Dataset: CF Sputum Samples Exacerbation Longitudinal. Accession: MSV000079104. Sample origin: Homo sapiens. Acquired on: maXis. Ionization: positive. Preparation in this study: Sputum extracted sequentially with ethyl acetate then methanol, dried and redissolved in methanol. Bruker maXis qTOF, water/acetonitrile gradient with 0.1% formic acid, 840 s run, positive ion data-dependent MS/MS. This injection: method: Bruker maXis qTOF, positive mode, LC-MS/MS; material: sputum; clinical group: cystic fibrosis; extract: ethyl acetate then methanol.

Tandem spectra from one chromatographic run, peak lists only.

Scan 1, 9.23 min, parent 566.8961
(158.9668,83)
(160.9697,24)
(184.1267,16)
(197.1245,17)
(226.9537,100)
(227.1145,19)
(233.1253,17)
(269.1543,19)
(339.2918,20)
(387.9274,16)
(413.3348,21)
(433.8545,18)
(496.2790,17)
(565.3611,16)

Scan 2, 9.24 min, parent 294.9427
(158.9672,100)
(159.9738,29)
(165.0529,32)
(169.1433,8)
(179.0767,32)
(226.9567,56)
(247.1375,31)

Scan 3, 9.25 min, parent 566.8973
(129.0576,19)
(146.9856,14)
(147.0629,15)
(158.9673,36)
(160.1249,11)
(177.0848,13)
(184.0754,15)
(225.8685,11)
(226.9544,100)
(390.8584,17)
(402.8658,14)
(507.5996,13)
(564.3009,11)
(565.3652,13)

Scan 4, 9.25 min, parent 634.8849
(150.1350,22)
(158.9648,13)
(172.1147,10)
(226.9542,100)
(227.9611,9)
(262.9251,10)
(295.9496,11)
(362.9343,11)
(392.8584,11)
(429.0221,8)
(439.5022,10)
(569.3186,10)
(632.4337,9)
(632.6489,8)

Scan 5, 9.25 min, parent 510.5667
(142.9398,22)
(146.9856,20)
(156.9326,22)
(187.0875,24)
(200.9515,23)
(220.9396,20)
(236.9268,19)
(254.2929,33)
(282.3128,41)
(310.9038,24)
(326.8992,20)
(369.3711,19)
(492.5676,33)
(510.5634,100)

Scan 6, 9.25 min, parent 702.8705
(124.9306,22)
(125.0004,27)
(158.9719,23)
(184.0764,57)
(185.0866,24)
(226.9546,100)
(277.1800,30)
(294.9388,31)
(362.9360,28)
(365.1395,32)
(430.9255,32)
(452.8235,26)
(454.8501,24)
(535.3011,24)

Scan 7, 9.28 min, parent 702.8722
(184.0810,41)
(208.1066,11)
(226.9539,100)
(263.2608,10)
(279.1251,10)
(294.9424,16)
(298.0314,12)
(339.2894,18)
(345.1123,10)
(362.9331,46)
(365.1642,12)
(430.9092,22)
(472.3151,12)
(521.7311,12)

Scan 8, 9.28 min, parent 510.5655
(129.0888,20)
(129.9858,16)
(142.9409,51)
(238.9530,16)
(255.2913,19)
(258.2808,55)
(268.3093,20)
(282.3227,16)
(340.9251,17)
(410.8058,17)
(469.3311,16)
(508.3083,20)
(508.5866,17)
(510.5685,100)

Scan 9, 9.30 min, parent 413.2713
(116.0581,48)
(140.9578,100)
(162.9401,39)
(205.1172,48)
(230.9335,39)
(282.8782,46)
(296.0215,40)
(300.8969,42)
(321.2101,46)
(330.8838,33)
(338.8741,43)
(353.1594,36)
(410.4671,33)
(413.2684,38)

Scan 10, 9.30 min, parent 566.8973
(90.9776,8)
(129.0549,11)
(135.0070,8)
(158.9655,45)
(159.9722,9)
(164.9238,7)
(226.9534,100)
(228.9688,12)
(278.9156,13)
(335.2313,9)
(390.8492,8)
(390.8925,8)
(565.2753,14)
(565.3368,9)

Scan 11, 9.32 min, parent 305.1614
(91.0536,25)
(96.0874,84)
(140.9634,72)
(140.9800,30)
(153.9995,82)
(212.2419,100)
(288.1713,79)

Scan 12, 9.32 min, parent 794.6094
(184.0733,100)
(185.0785,15)
(344.8795,13)
(589.5533,29)
(603.5281,14)
(606.5626,26)
(608.7316,18)
(733.5391,23)
(735.5540,19)
(737.5673,20)
(746.6109,13)
(790.6196,15)
(792.5901,20)
(794.6002,55)

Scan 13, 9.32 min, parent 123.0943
(103.0549,33)
(106.0661,99)
(107.0704,100)
(108.8808,14)
(120.0811,59)
(121.0878,41)

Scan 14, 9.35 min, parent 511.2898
(142.9409,100)
(143.9373,47)
(144.9395,44)
(222.9112,42)
(286.3263,48)
(308.3474,51)
(312.8791,41)
(339.2222,39)
(364.8334,51)
(382.8326,40)
(492.5618,43)
(493.5633,87)
(494.5514,44)
(509.2421,43)

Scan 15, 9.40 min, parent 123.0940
(103.0569,26)
(106.0658,100)
(107.0764,81)
(120.0825,27)

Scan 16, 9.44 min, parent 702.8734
(90.9795,12)
(130.9906,11)
(158.9615,17)
(173.0769,12)
(184.0771,45)
(226.9540,100)
(242.9287,12)
(256.0773,11)
(265.2732,12)
(294.9392,32)
(311.2654,14)
(362.9370,12)
(411.0600,12)
(494.4452,15)

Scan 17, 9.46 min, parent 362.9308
(90.9776,32)
(149.1142,27)
(158.9671,100)
(203.0588,17)
(225.9882,33)
(226.9594,30)
(227.9551,26)
(230.0693,18)
(232.0629,16)
(282.8882,19)
(300.8916,23)
(301.0522,12)
(307.1499,18)
(361.1479,14)

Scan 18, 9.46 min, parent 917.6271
(226.9491,27)
(416.1760,40)
(471.2466,77)
(527.3073,100)
(581.2482,60)
(582.2473,44)
(619.3031,43)
(637.3006,71)
(638.3196,24)
(649.8033,29)
(670.8225,36)
(675.3627,25)
(693.3724,42)
(694.3931,24)

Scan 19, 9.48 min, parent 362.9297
(158.9662,97)
(226.9542,100)
(227.9611,23)
(237.0586,18)
(241.0619,18)
(249.1565,26)
(263.1285,17)
(293.2169,18)
(296.9227,16)
(300.8863,24)
(307.1081,15)
(356.3305,16)
(361.1592,22)
(361.2387,17)

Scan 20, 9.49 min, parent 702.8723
(158.9661,33)
(184.0728,21)
(226.9534,100)
(227.9541,19)
(228.9570,20)
(293.1863,18)
(294.9362,20)
(294.9555,26)
(339.2925,31)
(362.9312,45)
(362.9770,17)
(364.2650,20)
(430.9147,19)
(640.4606,27)

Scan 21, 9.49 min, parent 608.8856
(140.9634,16)
(200.9527,100)
(226.9526,14)
(281.1403,16)
(283.3235,15)
(336.9316,17)
(340.0107,19)
(358.2755,15)
(418.8844,17)
(425.1888,24)
(473.2151,17)
(495.2952,16)
(606.4068,16)
(606.8965,19)

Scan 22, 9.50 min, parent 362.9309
(121.1031,20)
(158.9666,100)
(200.9571,23)
(224.9214,21)
(226.9560,79)
(227.9491,8)
(232.9703,12)
(264.1819,14)
(300.8898,32)
(331.2278,17)
(349.1466,12)
(361.1555,26)
(361.2008,21)
(361.2372,12)

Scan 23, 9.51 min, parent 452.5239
(164.9379,9)
(173.0821,9)
(180.9645,8)
(189.1429,10)
(200.2327,8)
(203.0730,7)
(228.2708,13)
(230.9335,8)
(240.0988,8)
(242.2870,14)
(322.8690,11)
(383.2886,6)
(426.2359,6)
(452.5248,100)

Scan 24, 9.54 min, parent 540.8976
(135.0048,100)
(158.9624,55)
(197.0798,24)
(200.9538,90)
(201.9640,23)
(202.9964,37)
(287.9754,37)
(357.2328,27)
(360.8945,22)
(390.8532,27)
(403.2014,31)
(500.3128,37)
(537.5690,31)
(538.5914,34)

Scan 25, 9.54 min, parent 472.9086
(107.9669,38)
(135.0055,51)
(141.9623,52)
(173.1319,49)
(197.9777,52)
(200.9536,100)
(218.9414,58)
(222.1333,79)
(222.9141,56)
(255.1196,49)
(300.8934,72)
(350.1960,38)
(407.1353,31)
(471.3165,64)

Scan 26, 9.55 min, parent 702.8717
(90.9814,12)
(158.9650,16)
(183.0938,10)
(184.0740,15)
(226.9540,100)
(227.9551,10)
(294.9390,11)
(362.9336,18)
(430.9337,10)
(517.4894,9)
(631.8533,11)
(640.4720,12)
(659.3094,14)
(700.5537,15)

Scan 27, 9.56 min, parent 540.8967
(135.0070,35)
(158.9712,32)
(197.9833,30)
(200.9558,100)
(270.9785,33)
(279.1184,26)
(295.1524,29)
(327.2231,30)
(333.1829,34)
(344.1407,29)
(384.8331,30)
(391.2152,26)
(498.3034,27)
(538.5986,32)

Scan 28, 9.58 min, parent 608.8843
(200.9554,100)
(226.9557,61)
(227.2045,22)
(237.1382,24)
(269.9581,31)
(270.9819,24)
(283.2666,26)
(336.9322,53)
(338.2296,24)
(430.8296,24)
(434.8998,31)
(481.8260,23)
(605.5539,24)
(607.3349,26)

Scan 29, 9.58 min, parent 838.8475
(173.0874,27)
(184.0754,63)
(226.9545,100)
(294.9396,25)
(362.9315,41)
(430.9234,100)
(441.3000,23)
(498.9163,27)
(566.9065,28)
(642.0292,23)
(654.2346,28)
(709.5165,23)
(768.5854,28)
(836.6530,43)

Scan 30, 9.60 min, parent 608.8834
(162.9350,10)
(179.0740,10)
(200.9543,100)
(201.9571,11)
(226.9515,35)
(266.2929,10)
(270.9858,12)
(285.2698,10)
(336.9332,21)
(408.2967,10)
(412.8575,12)
(505.3960,10)
(602.7998,13)
(606.9014,10)
